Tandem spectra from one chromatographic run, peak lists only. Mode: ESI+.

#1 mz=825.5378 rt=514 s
[184.0707,73%]
[222.1307,59%]
[264.2623,57%]
[309.2806,60%]
[385.1814,89%]
[396.2650,58%]
[401.1481,59%]
[411.7506,64%]
[430.2900,58%]
[469.2914,63%]
[491.8949,64%]
[549.4925,57%]
[631.5745,81%]
[680.4892,56%]
[708.4984,100%]
[751.3570,61%]
[792.5903,86%]
[821.5689,71%]
[822.4999,79%]
[822.5671,86%]
[823.0379,69%]
[823.5240,69%]

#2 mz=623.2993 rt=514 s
[286.1301,21%]
[313.2750,23%]
[349.8748,24%]
[451.2183,30%]
[460.2203,27%]
[486.2354,25%]
[489.2329,25%]
[503.2356,35%]
[515.2401,46%]
[518.3458,22%]
[521.2584,53%]
[531.2303,51%]
[531.9886,29%]
[545.2630,24%]
[548.5647,21%]
[549.2447,100%]
[550.2644,34%]
[559.2321,44%]
[560.2346,22%]
[589.3481,24%]
[591.2595,63%]
[620.9091,24%]

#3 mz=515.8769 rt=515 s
[133.0844,17%]
[188.1050,13%]
[199.0916,9%]
[210.1188,13%]
[226.9514,12%]
[232.1284,17%]
[254.1429,19%]
[276.1588,11%]
[344.2493,13%]
[366.7647,8%]
[395.2242,64%]
[395.7275,10%]
[485.3323,10%]
[492.0832,8%]
[507.3527,100%]
[507.8494,49%]
[508.3572,31%]
[508.8564,18%]

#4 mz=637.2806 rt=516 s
[491.2426,39%]
[492.2457,18%]
[493.2499,3%]
[501.2278,14%]
[502.2271,9%]
[503.2054,3%]
[505.2619,7%]
[506.2623,3%]
[518.2303,3%]
[519.2331,3%]
[533.2540,3%]
[535.2314,9%]
[536.2349,6%]
[549.2532,3%]
[550.2570,100%]
[551.2584,41%]
[552.2586,9%]
[563.2269,14%]
[564.2302,7%]
[565.2812,3%]
[577.2454,4%]
[578.2455,3%]

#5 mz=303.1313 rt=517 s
[195.0900,8%]
[196.0959,10%]
[202.0647,8%]
[202.0958,9%]
[220.1032,8%]
[221.0755,12%]
[222.0913,8%]
[222.1004,8%]
[223.1008,9%]
[227.0773,7%]
[229.0910,9%]
[236.0978,10%]
[237.1023,10%]
[243.1001,8%]
[250.1132,9%]
[251.1176,100%]
[252.1130,19%]
[273.1121,14%]
[283.1615,7%]
[289.1285,9%]
[301.1247,9%]
[301.2122,7%]

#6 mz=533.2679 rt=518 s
[164.0940,6%]
[177.1155,6%]
[263.1217,8%]
[274.1041,6%]
[366.1945,7%]
[367.2996,6%]
[374.2576,7%]
[417.7346,6%]
[431.3914,7%]
[436.4898,7%]
[468.3378,7%]
[496.3274,100%]
[496.8277,34%]
[497.3309,37%]
[498.3419,8%]
[502.2387,10%]
[513.7962,8%]
[529.9740,7%]
[530.3726,10%]
[530.4918,6%]
[531.2987,6%]
[531.3514,8%]

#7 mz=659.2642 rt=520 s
[295.1904,10%]
[313.2001,8%]
[375.1940,7%]
[404.3393,9%]
[405.8477,8%]
[413.3448,13%]
[422.3523,10%]
[479.2525,8%]
[501.2263,34%]
[502.2312,14%]
[505.2569,8%]
[513.2239,25%]
[514.2432,11%]
[527.2332,9%]
[528.2483,11%]
[533.2537,38%]
[535.2539,8%]
[555.2360,100%]
[556.2370,61%]
[557.2384,7%]
[628.8997,7%]
[657.4512,73%]

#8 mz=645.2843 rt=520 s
[138.0142,8%]
[190.1181,8%]
[213.0434,8%]
[301.2125,9%]
[494.2444,12%]
[511.2484,10%]
[522.2007,10%]
[523.2005,13%]
[529.1869,8%]
[533.2555,10%]
[537.2260,100%]
[538.2304,27%]
[555.2393,20%]
[572.2354,9%]
[581.2115,25%]
[601.2716,13%]
[602.4139,8%]
[607.4119,14%]
[627.2582,24%]
[633.3988,8%]
[642.4253,8%]
[642.7477,9%]

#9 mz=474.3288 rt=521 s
[133.0913,36%]
[166.0887,38%]
[210.1152,38%]
[232.1239,43%]
[254.1393,42%]
[278.2277,27%]
[351.1963,60%]
[362.2263,26%]
[393.7487,30%]
[463.3282,100%]
[463.8292,70%]
[471.3087,28%]
[471.8138,32%]
[471.8415,41%]
[472.2605,28%]
[472.3141,55%]
[472.3288,47%]

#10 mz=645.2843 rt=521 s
[214.1892,35%]
[256.0743,35%]
[276.0910,43%]
[299.0695,37%]
[339.3320,37%]
[387.2393,35%]
[432.2599,38%]
[493.9566,35%]
[506.2335,35%]
[516.2937,34%]
[537.2165,100%]
[538.2255,85%]
[555.2399,43%]
[572.2344,41%]
[581.2163,41%]
[582.4925,36%]
[606.4631,37%]
[607.4279,64%]
[625.4348,64%]
[641.4218,49%]
[641.9137,48%]
[643.3990,45%]

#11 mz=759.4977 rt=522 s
[161.1354,44%]
[234.0415,45%]
[311.2926,64%]
[321.2379,43%]
[362.9197,43%]
[388.6795,44%]
[443.3512,42%]
[474.3737,71%]
[559.7441,43%]
[584.8748,50%]
[601.4312,61%]
[632.9228,43%]
[658.4659,60%]
[673.4747,80%]
[678.3331,43%]
[731.4117,46%]
[731.7400,47%]
[738.5649,43%]
[755.4421,47%]
[756.4516,46%]
[757.0165,62%]
[757.4916,100%]

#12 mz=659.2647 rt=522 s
[230.9196,6%]
[285.2280,6%]
[295.1920,8%]
[331.2217,9%]
[404.3417,8%]
[404.8384,9%]
[405.3506,7%]
[413.3433,14%]
[501.2264,16%]
[502.2301,8%]
[513.2198,8%]
[529.3057,7%]
[532.4783,6%]
[533.2547,15%]
[549.3464,6%]
[555.2340,42%]
[556.2364,16%]
[574.9866,6%]
[624.3914,7%]
[636.0705,7%]
[657.4557,100%]
[657.6632,7%]

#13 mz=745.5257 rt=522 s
[133.0890,52%]
[208.1000,45%]
[226.9575,48%]
[311.2935,100%]
[315.0814,54%]
[359.0748,47%]
[362.7870,45%]
[377.2664,51%]
[415.2900,45%]
[487.3760,45%]
[538.2426,49%]
[553.1353,47%]
[569.3132,53%]
[612.1853,50%]
[648.4100,54%]
[697.8751,47%]
[709.3286,48%]
[713.9893,56%]
[715.4556,57%]
[723.4634,50%]
[739.1436,46%]
[743.5321,61%]

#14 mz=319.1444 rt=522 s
[210.1150,3%]
[222.0968,4%]
[229.0909,3%]
[230.1108,4%]
[236.0935,5%]
[237.1078,5%]
[238.1060,3%]
[242.1111,6%]
[243.1019,8%]
[246.1247,4%]
[250.1065,2%]
[251.1189,100%]
[252.1092,8%]
[258.1246,10%]
[267.1315,17%]
[268.1294,2%]
[273.1136,4%]
[274.1384,28%]
[280.1204,7%]
[283.1435,2%]
[289.1261,9%]
[303.1219,8%]

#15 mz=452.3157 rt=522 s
[133.0836,44%]
[177.1131,51%]
[210.1687,31%]
[217.0581,34%]
[221.1383,36%]
[222.1327,32%]
[243.1515,28%]
[276.1270,29%]
[277.1562,32%]
[298.6940,31%]
[329.1867,100%]
[336.2047,40%]
[340.2081,57%]
[371.1648,40%]
[441.3071,52%]
[441.8163,88%]
[442.3178,33%]
[449.2943,69%]
[449.8016,62%]
[450.2906,44%]
[450.3436,31%]
[450.4097,50%]

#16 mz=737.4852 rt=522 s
[128.0661,23%]
[177.1087,22%]
[309.1883,23%]
[309.2779,42%]
[311.2920,46%]
[312.2992,59%]
[339.3218,25%]
[377.2055,31%]
[401.9319,23%]
[547.9985,24%]
[562.7509,25%]
[598.9052,23%]
[653.3433,23%]
[701.4531,23%]
[722.5656,24%]
[723.4331,22%]
[733.2845,25%]
[733.5026,100%]
[734.5064,87%]
[734.8965,28%]
[734.9844,42%]
[735.5037,78%]

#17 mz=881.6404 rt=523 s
[133.0865,58%]
[239.0909,38%]
[246.1450,41%]
[336.9276,43%]
[370.1917,39%]
[439.7714,58%]
[518.3793,38%]
[589.2054,43%]
[651.2800,38%]
[723.9334,43%]
[737.9582,38%]
[849.1167,42%]
[866.5773,39%]
[870.5416,43%]
[875.9852,41%]
[877.5741,86%]
[877.6645,100%]
[878.6625,80%]
[879.5771,57%]
[879.6622,57%]
[879.7577,38%]
[880.0526,46%]

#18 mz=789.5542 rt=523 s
[166.9457,27%]
[184.0773,43%]
[187.1497,33%]
[199.0745,49%]
[201.1095,30%]
[283.2650,27%]
[302.2467,33%]
[383.7206,31%]
[605.4237,31%]
[616.7123,29%]
[633.3624,33%]
[634.6351,32%]
[661.9774,33%]
[695.4424,31%]
[699.4677,37%]
[701.4912,35%]
[759.4795,100%]
[760.0237,33%]
[760.9072,30%]
[785.5064,30%]
[785.5658,36%]
[787.3782,28%]

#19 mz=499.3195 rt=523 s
[77.1069,11%]
[158.9652,10%]
[226.9503,27%]
[226.9991,10%]
[251.1149,9%]
[265.0769,10%]
[265.1288,12%]
[311.2869,11%]
[322.1117,10%]
[335.2167,8%]
[373.2147,9%]
[388.2357,11%]
[432.8386,10%]
[447.8112,10%]
[460.2766,10%]
[475.7082,10%]
[496.2494,10%]
[496.3317,100%]
[496.5952,14%]
[496.8297,38%]
[496.9366,10%]
[497.3292,27%]

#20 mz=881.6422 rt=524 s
[133.0832,45%]
[178.1190,26%]
[184.0700,28%]
[199.1137,30%]
[226.9548,28%]
[296.0688,27%]
[479.1339,30%]
[489.8116,32%]
[540.8898,28%]
[573.3451,26%]
[741.9631,34%]
[776.3032,27%]
[826.9793,28%]
[877.5809,49%]
[877.6677,42%]
[878.5844,43%]
[878.6662,100%]
[878.7714,29%]
[879.5856,28%]
[879.6617,35%]
[879.8478,28%]
[880.1094,32%]

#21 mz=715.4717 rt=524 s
[131.0352,35%]
[184.0727,28%]
[310.1257,29%]
[311.2270,29%]
[311.2929,46%]
[312.2990,29%]
[313.2136,28%]
[347.1465,34%]
[400.6560,33%]
[498.7522,39%]
[533.4229,39%]
[540.8671,30%]
[690.4135,32%]
[692.3860,33%]
[695.3264,30%]
[700.4464,37%]
[704.4482,44%]
[711.4431,32%]
[712.2554,30%]
[712.9795,52%]
[713.4733,100%]
[713.9026,55%]

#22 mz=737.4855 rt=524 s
[144.0774,12%]
[187.1060,11%]
[246.9259,12%]
[309.2798,11%]
[311.2956,25%]
[320.1823,12%]
[374.2838,11%]
[561.4342,12%]
[594.3845,13%]
[646.2113,11%]
[672.9370,12%]
[673.4429,11%]
[694.4190,12%]
[715.1260,12%]
[721.5256,16%]
[722.5873,13%]
[733.5009,100%]
[734.5084,80%]
[734.9962,11%]
[735.4699,46%]
[735.5180,22%]
[735.9104,11%]

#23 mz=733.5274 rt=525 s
[183.0859,65%]
[232.1332,65%]
[237.2237,80%]
[242.9398,74%]
[257.1798,64%]
[264.1187,64%]
[312.2740,68%]
[413.1953,78%]
[452.2939,68%]
[474.3764,100%]
[496.3288,68%]
[562.3540,65%]
[645.1747,71%]
[646.0545,71%]
[651.3506,65%]
[663.8008,75%]
[684.6741,80%]
[685.5179,94%]
[687.3582,65%]
[709.1204,84%]
[729.4740,68%]
[730.4865,74%]

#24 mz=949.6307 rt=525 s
[163.1087,10%]
[221.0544,9%]
[254.0811,9%]
[356.9129,9%]
[368.2529,10%]
[371.1875,9%]
[430.9237,9%]
[454.2130,10%]
[472.2119,10%]
[473.2415,9%]
[495.3185,11%]
[541.1443,9%]
[657.2446,11%]
[715.9457,9%]
[866.1901,10%]
[866.6938,9%]
[881.1749,10%]
[881.6198,100%]
[882.4053,9%]
[882.6156,28%]
[883.6154,34%]
[946.6184,12%]

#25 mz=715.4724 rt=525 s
[144.0704,20%]
[177.1138,17%]
[181.1581,17%]
[254.1385,19%]
[291.2170,17%]
[311.2958,45%]
[333.2016,18%]
[368.2915,20%]
[418.1818,17%]
[425.1894,19%]
[549.2711,17%]
[654.2645,18%]
[674.2701,21%]
[680.4543,20%]
[685.9146,20%]
[695.4321,21%]
[697.1018,26%]
[703.2464,18%]
[711.9323,17%]
[712.3412,22%]
[712.9722,100%]
[713.4755,57%]

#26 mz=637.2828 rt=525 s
[158.9667,8%]
[309.2704,7%]
[446.2409,8%]
[491.2470,28%]
[492.2491,16%]
[499.2128,9%]
[500.2217,19%]
[501.2213,20%]
[503.2381,9%]
[504.2439,14%]
[505.2548,11%]
[518.2287,6%]
[535.2349,8%]
[548.2428,24%]
[549.2458,7%]
[550.2557,100%]
[551.2588,40%]
[552.2759,7%]
[563.2298,8%]
[564.2288,9%]
[635.2455,56%]
[635.3906,6%]

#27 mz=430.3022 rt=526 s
[133.0819,38%]
[155.0979,71%]
[166.0907,39%]
[177.1114,32%]
[215.1131,35%]
[226.9522,79%]
[231.1794,40%]
[307.6745,37%]
[309.1807,32%]
[311.2870,47%]
[318.1706,32%]
[340.3326,34%]
[340.6855,34%]
[349.8363,41%]
[362.9328,34%]
[390.1751,36%]
[406.2119,32%]
[416.3125,33%]
[427.2896,100%]
[427.7782,39%]
[428.3163,44%]
[428.3417,46%]

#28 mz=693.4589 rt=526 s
[141.9360,19%]
[177.1140,18%]
[309.2795,75%]
[311.2939,71%]
[377.2080,34%]
[382.3032,18%]
[424.8899,26%]
[484.3271,17%]
[492.9085,19%]
[529.3234,18%]
[571.3130,18%]
[617.3798,21%]
[628.4104,18%]
[677.4308,17%]
[686.7748,18%]
[689.4797,64%]
[690.0692,18%]
[690.4850,100%]
[690.9616,66%]
[691.3965,37%]
[691.4669,83%]
[691.9099,26%]

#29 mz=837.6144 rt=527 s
[833.5525,100%]
[833.6436,75%]
[834.5569,95%]
[834.6501,88%]

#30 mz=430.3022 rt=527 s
[144.0776,29%]
[158.9654,27%]
[158.9930,28%]
[199.1252,25%]
[203.1012,29%]
[210.1156,26%]
[226.9510,100%]
[277.1101,24%]
[285.1606,26%]
[287.7876,25%]
[307.1653,23%]
[307.1898,33%]
[405.1901,24%]
[405.2782,27%]
[405.7631,23%]
[419.2971,24%]
[419.7990,33%]
[427.2821,84%]
[427.7821,41%]
[428.3031,35%]
[428.4043,29%]
[428.7884,27%]

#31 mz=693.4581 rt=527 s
[112.0816,11%]
[144.0776,12%]
[254.1418,11%]
[278.1247,12%]
[309.2783,38%]
[311.2929,29%]
[312.3027,25%]
[355.3476,13%]
[421.2394,12%]
[431.2880,11%]
[475.3919,11%]
[500.3835,17%]
[658.5370,11%]
[668.8459,12%]
[675.3975,11%]
[682.9634,11%]
[683.4948,11%]
[687.8969,11%]
[689.4797,100%]
[690.4811,95%]
[690.9673,68%]
[691.4832,65%]

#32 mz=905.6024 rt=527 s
[158.9604,7%]
[178.1232,7%]
[178.1816,9%]
[184.0730,7%]
[206.8503,7%]
[226.9501,12%]
[247.0577,7%]
[283.2572,8%]
[348.9922,7%]
[353.2642,8%]
[437.4839,8%]
[584.2753,7%]
[663.4072,7%]
[692.3243,7%]
[698.3795,7%]
[743.4503,8%]
[834.6088,7%]
[837.5867,100%]
[837.8005,8%]
[838.5894,47%]
[839.5978,19%]
[873.8098,9%]

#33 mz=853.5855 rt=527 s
[151.1388,70%]
[156.0411,57%]
[184.0703,100%]
[198.0765,67%]
[226.9573,61%]
[262.2555,65%]
[268.1378,57%]
[273.0739,54%]
[301.2102,56%]
[349.1855,56%]
[392.2810,54%]
[582.3529,71%]
[593.1733,55%]
[645.6005,55%]
[676.6288,57%]
[680.2516,63%]
[694.4517,63%]
[694.6299,71%]
[724.1323,56%]
[832.8679,65%]
[850.0571,78%]
[851.5936,98%]

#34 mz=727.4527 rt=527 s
[226.1158,8%]
[244.9230,7%]
[297.2860,8%]
[435.1978,9%]
[525.3255,9%]
[548.3811,7%]
[657.4492,8%]
[658.4635,8%]
[693.4401,100%]
[693.5229,10%]
[693.9382,58%]
[694.4428,60%]
[694.9443,16%]
[694.9866,10%]
[695.4437,13%]
[701.9420,15%]
[704.7568,8%]
[713.5637,9%]
[723.4617,11%]
[724.0948,7%]
[725.4218,10%]
[727.4431,12%]

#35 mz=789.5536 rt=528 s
[226.9453,89%]
[310.9152,54%]
[314.1868,55%]
[321.1592,60%]
[326.2501,64%]
[363.2304,56%]
[381.2886,52%]
[389.6685,55%]
[500.7815,53%]
[524.4092,54%]
[569.7782,75%]
[585.4109,60%]
[620.8708,54%]
[645.4135,56%]
[650.8491,51%]
[686.2903,56%]
[693.9484,98%]
[721.4200,67%]
[733.4738,58%]
[743.2116,56%]
[759.9861,100%]
[786.9691,59%]

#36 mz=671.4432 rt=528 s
[102.0671,15%]
[144.0766,19%]
[232.1245,17%]
[311.2930,96%]
[312.2970,36%]
[314.3102,17%]
[331.7287,16%]
[404.7416,18%]
[503.3228,18%]
[508.8242,17%]
[544.1907,17%]
[594.1470,22%]
[595.1530,21%]
[596.0895,17%]
[622.2698,16%]
[655.3999,17%]
[660.9346,17%]
[662.4094,20%]
[668.6309,21%]
[668.9415,100%]
[669.1745,25%]
[669.4420,76%]

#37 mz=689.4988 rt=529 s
[311.2968,30%]
[522.1509,19%]
[536.1392,18%]
[538.1716,26%]
[548.1472,32%]
[549.1218,39%]
[550.1185,18%]
[564.1353,18%]
[566.1439,19%]
[579.1688,17%]
[593.1055,19%]
[593.1621,19%]
[594.1505,100%]
[595.1533,61%]
[596.1537,23%]
[645.3629,19%]
[668.1880,89%]
[669.1899,80%]
[670.1965,22%]
[671.1815,19%]
[686.2023,22%]
[687.4102,22%]

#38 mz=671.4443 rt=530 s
[166.0882,14%]
[187.0873,13%]
[264.9347,15%]
[311.2932,62%]
[312.3014,17%]
[414.2929,17%]
[417.2344,13%]
[421.2394,29%]
[529.7953,21%]
[537.2816,13%]
[599.3684,13%]
[646.0679,13%]
[652.1640,16%]
[654.1697,13%]
[655.4768,14%]
[660.9429,22%]
[662.0460,13%]
[667.4998,15%]
[668.5086,14%]
[668.9454,68%]
[669.1212,23%]
[669.4502,100%]

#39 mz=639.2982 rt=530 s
[297.2780,8%]
[465.2283,23%]
[466.2301,12%]
[479.2413,10%]
[480.2510,18%]
[481.2535,7%]
[491.2432,15%]
[492.2498,7%]
[501.2304,9%]
[503.2431,14%]
[521.2504,17%]
[537.2482,8%]
[550.2567,60%]
[551.2624,27%]
[552.2657,9%]
[563.2278,8%]
[565.2433,100%]
[566.2471,39%]
[567.2509,9%]
[580.2699,8%]
[608.2557,7%]
[637.2661,96%]

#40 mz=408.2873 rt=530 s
[103.0545,22%]
[166.9381,22%]
[226.9633,33%]
[240.0768,31%]
[250.1795,26%]
[259.0888,22%]
[266.1779,29%]
[293.1900,22%]
[296.1617,24%]
[296.1857,24%]
[307.2281,23%]
[351.0956,23%]
[359.2509,29%]
[371.1575,30%]
[384.2551,23%]
[386.2548,24%]
[393.3024,24%]
[405.2751,100%]
[405.7703,53%]
[406.2763,30%]
[406.3324,29%]
[406.7577,25%]

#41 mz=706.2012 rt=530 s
[128.0865,5%]
[301.2135,5%]
[323.1664,6%]
[362.9346,6%]
[377.2043,6%]
[377.8771,6%]
[536.2729,5%]
[571.1470,5%]
[576.8868,5%]
[588.1101,6%]
[596.1915,5%]
[617.1681,8%]
[671.2255,6%]
[671.3218,5%]
[671.4235,100%]
[671.9247,60%]
[672.4246,25%]
[672.9385,10%]
[690.1584,6%]
[702.4857,13%]
[703.4809,19%]
[704.5045,13%]

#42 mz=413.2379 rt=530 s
[113.9771,62%]
[173.1419,63%]
[183.0593,89%]
[239.2697,60%]
[261.1877,65%]
[282.1645,75%]
[301.2757,60%]
[307.1409,67%]
[310.6802,65%]
[318.0430,100%]
[319.1121,59%]
[346.0617,63%]
[363.0674,76%]
[369.2432,76%]
[371.1754,63%]
[372.1702,59%]
[396.2954,98%]
[397.2625,67%]
[411.3013,86%]

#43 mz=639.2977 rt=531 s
[311.2917,4%]
[465.2267,11%]
[466.2272,4%]
[480.2529,7%]
[481.2567,4%]
[491.2430,13%]
[492.2468,4%]
[501.2318,7%]
[502.2312,4%]
[503.2495,4%]
[504.2458,4%]
[537.2465,4%]
[547.2309,4%]
[550.2563,31%]
[551.2574,14%]
[552.2578,4%]
[564.2332,4%]
[565.2432,36%]
[566.2463,17%]
[580.2607,7%]
[607.2548,5%]
[637.2659,100%]

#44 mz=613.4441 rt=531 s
[173.1026,46%]
[177.9453,33%]
[262.1051,32%]
[311.2943,31%]
[331.1057,37%]
[332.1907,34%]
[438.2126,38%]
[455.2789,33%]
[483.3515,32%]
[510.1044,42%]
[536.2454,32%]
[551.2623,100%]
[551.3114,35%]
[573.2059,38%]
[575.8647,39%]
[602.9056,34%]
[610.2734,94%]
[610.3265,35%]
[611.1307,41%]
[611.2780,87%]
[611.6879,34%]
[611.9164,40%]

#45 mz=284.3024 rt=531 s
[74.9314,58%]
[95.0843,47%]
[99.1135,55%]
[143.1048,55%]
[149.1322,74%]
[165.1612,68%]
[170.1699,58%]
[179.1285,58%]
[188.0930,89%]
[191.1788,51%]
[201.2029,59%]
[217.1111,47%]
[224.2049,49%]
[247.2505,100%]
[265.2522,54%]
[276.1339,70%]
[282.1111,75%]
[282.2682,54%]

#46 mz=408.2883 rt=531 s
[151.1510,73%]
[190.0630,68%]
[193.0539,62%]
[257.2281,71%]
[258.8711,65%]
[271.1308,94%]
[272.1245,76%]
[287.9733,62%]
[291.1018,67%]
[294.9372,61%]
[298.1272,80%]
[307.0573,77%]
[310.3401,61%]
[321.2077,85%]
[324.0112,64%]
[341.2075,67%]
[348.2380,80%]
[365.2128,100%]
[370.1998,62%]
[384.2513,83%]
[405.2607,67%]
[406.7614,79%]

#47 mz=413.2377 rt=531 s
[149.1298,65%]
[169.0996,74%]
[187.0139,68%]
[201.1323,79%]
[240.0706,74%]
[251.0458,56%]
[251.1216,74%]
[283.1180,76%]
[309.2824,71%]
[310.0387,59%]
[338.0648,54%]
[341.2332,69%]
[344.0547,88%]
[354.0435,68%]
[354.3019,65%]
[363.7540,69%]
[371.1767,72%]
[371.2534,53%]
[380.7760,100%]
[386.7595,71%]
[410.4663,59%]
[411.3114,56%]

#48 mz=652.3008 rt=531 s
[309.2773,4%]
[491.2445,21%]
[492.2488,10%]
[501.2291,11%]
[502.2332,3%]
[503.2085,3%]
[505.2606,5%]
[506.2662,4%]
[519.2354,5%]
[520.2413,2%]
[535.2314,10%]
[536.2341,6%]
[546.2214,2%]
[550.2574,100%]
[551.2616,44%]
[552.2645,9%]
[563.2268,15%]
[564.2319,8%]
[578.2541,3%]
[649.4135,38%]
[649.9156,42%]
[650.4167,18%]

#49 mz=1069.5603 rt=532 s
[301.2239,7%]
[342.8267,5%]
[395.2900,5%]
[441.1625,6%]
[519.8080,5%]
[533.2542,5%]
[534.2527,8%]
[535.2689,100%]
[535.7166,6%]
[536.2719,53%]
[537.2726,13%]
[538.2839,6%]
[574.1898,5%]
[617.1826,6%]
[638.0742,5%]
[652.2815,5%]
[659.4669,6%]
[793.5416,5%]
[801.8651,7%]
[896.5668,6%]
[955.8580,6%]
[983.4741,6%]

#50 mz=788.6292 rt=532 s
[104.9947,53%]
[132.0876,62%]
[133.0853,59%]
[166.0831,51%]
[176.8984,52%]
[184.0757,61%]
[226.9484,52%]
[360.2369,57%]
[454.2308,51%]
[514.3683,72%]
[515.3697,65%]
[580.2613,55%]
[615.4896,77%]
[649.4104,86%]
[657.9194,52%]
[673.2996,61%]
[699.4667,58%]
[720.6721,52%]
[761.5284,53%]
[773.5739,83%]
[785.5453,100%]
[786.5694,82%]

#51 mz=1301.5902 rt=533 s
[550.2527,4%]
[551.2610,3%]
[651.2806,100%]
[652.2833,44%]
[653.2852,11%]

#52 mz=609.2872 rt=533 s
[257.8188,7%]
[309.2868,12%]
[421.2400,11%]
[435.2154,15%]
[449.2351,13%]
[450.2365,10%]
[462.2079,9%]
[463.2108,25%]
[464.2102,8%]
[477.2241,39%]
[478.2311,8%]
[479.2338,8%]
[521.2183,7%]
[522.2230,10%]
[522.9611,7%]
[533.2483,8%]
[535.2351,13%]
[536.2433,11%]
[550.2560,100%]
[551.2569,49%]
[552.2770,12%]
[606.3956,11%]

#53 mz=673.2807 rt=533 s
[134.0870,15%]
[146.0933,15%]
[320.1900,14%]
[377.2068,20%]
[407.2434,17%]
[501.2256,14%]
[502.2417,23%]
[528.2462,15%]
[529.3236,13%]
[533.2535,27%]
[534.2565,23%]
[548.1947,12%]
[555.2400,95%]
[556.2274,41%]
[557.2325,17%]
[558.2336,13%]
[602.4189,14%]
[651.2298,13%]
[657.9039,17%]
[667.4314,15%]
[670.9446,14%]
[671.4276,100%]

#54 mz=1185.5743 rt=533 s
[93.9545,4%]
[105.0713,4%]
[180.1125,4%]
[255.1611,4%]
[267.0246,5%]
[533.2552,6%]
[534.9742,6%]
[535.2660,25%]
[536.2671,19%]
[537.2917,5%]
[550.2562,12%]
[564.2582,4%]
[589.2108,4%]
[651.2788,100%]
[652.2839,39%]
[653.2847,18%]
[654.2953,10%]
[671.2255,4%]
[719.4278,4%]
[783.4506,5%]
[787.5608,4%]
[1088.6007,4%]

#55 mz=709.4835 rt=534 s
[91.0552,10%]
[133.0958,8%]
[169.0530,8%]
[176.0288,8%]
[184.0785,7%]
[228.0649,8%]
[261.1589,9%]
[266.8817,9%]
[298.3026,8%]
[421.7257,8%]
[436.8849,8%]
[439.3131,8%]
[535.8216,8%]
[627.3867,8%]
[667.4228,18%]
[671.9301,13%]
[704.5035,8%]
[705.5095,100%]
[706.5139,74%]
[706.6525,8%]
[707.1171,8%]
[707.5157,41%]

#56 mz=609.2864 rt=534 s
[131.9939,19%]
[171.0979,21%]
[217.1317,20%]
[309.2781,31%]
[310.2769,23%]
[311.2940,30%]
[313.2776,20%]
[320.9169,20%]
[395.1397,22%]
[435.2194,33%]
[462.1857,20%]
[463.2125,39%]
[477.2223,40%]
[478.2293,29%]
[534.2586,20%]
[536.2440,31%]
[550.2592,90%]
[551.2589,100%]
[552.2660,29%]
[591.3770,20%]
[605.8889,21%]
[606.8950,32%]

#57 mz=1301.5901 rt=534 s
[158.9655,7%]
[313.0487,7%]
[313.2600,8%]
[478.1945,7%]
[502.5689,7%]
[550.2571,17%]
[620.8611,7%]
[634.3953,7%]
[637.2630,8%]
[638.2503,12%]
[651.2785,100%]
[652.2827,40%]
[653.2906,13%]
[672.4378,7%]
[673.2637,7%]
[718.7932,7%]
[801.1892,7%]
[868.2253,7%]
[942.0663,9%]
[1000.1622,7%]
[1274.8207,8%]
[1279.0515,8%]

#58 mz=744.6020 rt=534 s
[101.0945,84%]
[110.0746,90%]
[133.0870,76%]
[149.0229,70%]
[153.1638,75%]
[155.0931,79%]
[184.0731,70%]
[270.9834,69%]
[384.3138,70%]
[415.2575,72%]
[463.2637,72%]
[486.3333,70%]
[560.9122,72%]
[601.8704,79%]
[647.7969,75%]
[721.3615,85%]
[726.7211,94%]
[729.9593,91%]
[740.5543,90%]
[741.4757,88%]
[742.3713,72%]
[742.5533,100%]

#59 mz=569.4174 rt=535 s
[185.0544,78%]
[226.9478,80%]
[235.0837,92%]
[254.2498,96%]
[257.0846,86%]
[279.1910,82%]
[283.2855,84%]
[287.1477,88%]
[293.2038,78%]
[311.2909,90%]
[312.3063,78%]
[331.2368,78%]
[353.8864,88%]
[365.8253,74%]
[424.7263,84%]
[466.7675,92%]
[497.2657,84%]
[505.2982,76%]
[525.3120,76%]
[535.2783,80%]
[547.9993,86%]
[549.4070,100%]

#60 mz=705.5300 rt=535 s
[226.9474,29%]
[316.8557,16%]
[364.2326,13%]
[365.2511,18%]
[430.9194,38%]
[451.8255,14%]
[479.2571,14%]
[492.2601,13%]
[494.3505,16%]
[572.8369,14%]
[583.8526,14%]
[607.8852,15%]
[667.4126,22%]
[668.4091,15%]
[694.8456,14%]
[700.2061,16%]
[701.4752,100%]
[701.5557,22%]
[702.4828,82%]
[702.5521,17%]
[703.4890,56%]
[703.5588,14%]

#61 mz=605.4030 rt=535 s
[281.2430,26%]
[309.2784,63%]
[311.2962,100%]
[312.2975,28%]
[313.7323,27%]
[343.2437,23%]
[428.2400,28%]
[441.2882,23%]
[465.3072,25%]
[537.2645,23%]
[550.2522,66%]
[571.1570,28%]
[571.2307,30%]
[581.4559,24%]
[587.8895,25%]
[594.3939,32%]
[594.8859,44%]
[601.8911,29%]
[602.3668,36%]
[602.4196,79%]
[603.4088,84%]
[603.9030,68%]

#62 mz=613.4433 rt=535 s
[133.1005,32%]
[188.0986,33%]
[221.1348,39%]
[251.1185,39%]
[260.1278,37%]
[311.2983,100%]
[365.2473,39%]
[419.2288,37%]
[441.2548,33%]
[450.2408,32%]
[458.2008,40%]
[472.7971,40%]
[474.3170,33%]
[479.2310,34%]
[495.3243,39%]
[532.3270,45%]
[544.3212,33%]
[551.6389,37%]
[591.3531,33%]
[599.4859,34%]
[610.2707,75%]
[611.2753,37%]

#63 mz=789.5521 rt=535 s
[130.0874,58%]
[169.1592,57%]
[177.1077,56%]
[184.0732,100%]
[236.1598,57%]
[271.9967,53%]
[432.1897,54%]
[461.4052,51%]
[462.9965,65%]
[474.3737,76%]
[515.3732,73%]
[605.4053,53%]
[612.4810,88%]
[615.8935,52%]
[688.5187,51%]
[701.5075,75%]
[768.5814,94%]
[780.4523,57%]
[785.4912,57%]
[786.2610,51%]
[786.5312,54%]
[787.6174,65%]

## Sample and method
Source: Cyanobacteria
Mass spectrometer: maXis
Study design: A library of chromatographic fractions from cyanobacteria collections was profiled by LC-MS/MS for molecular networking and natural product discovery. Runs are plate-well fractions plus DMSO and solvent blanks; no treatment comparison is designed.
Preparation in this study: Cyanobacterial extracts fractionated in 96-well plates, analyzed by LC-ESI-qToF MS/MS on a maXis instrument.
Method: LC-ESI-qToF MS/MS, maXis
Dataset: Cyanobacteria
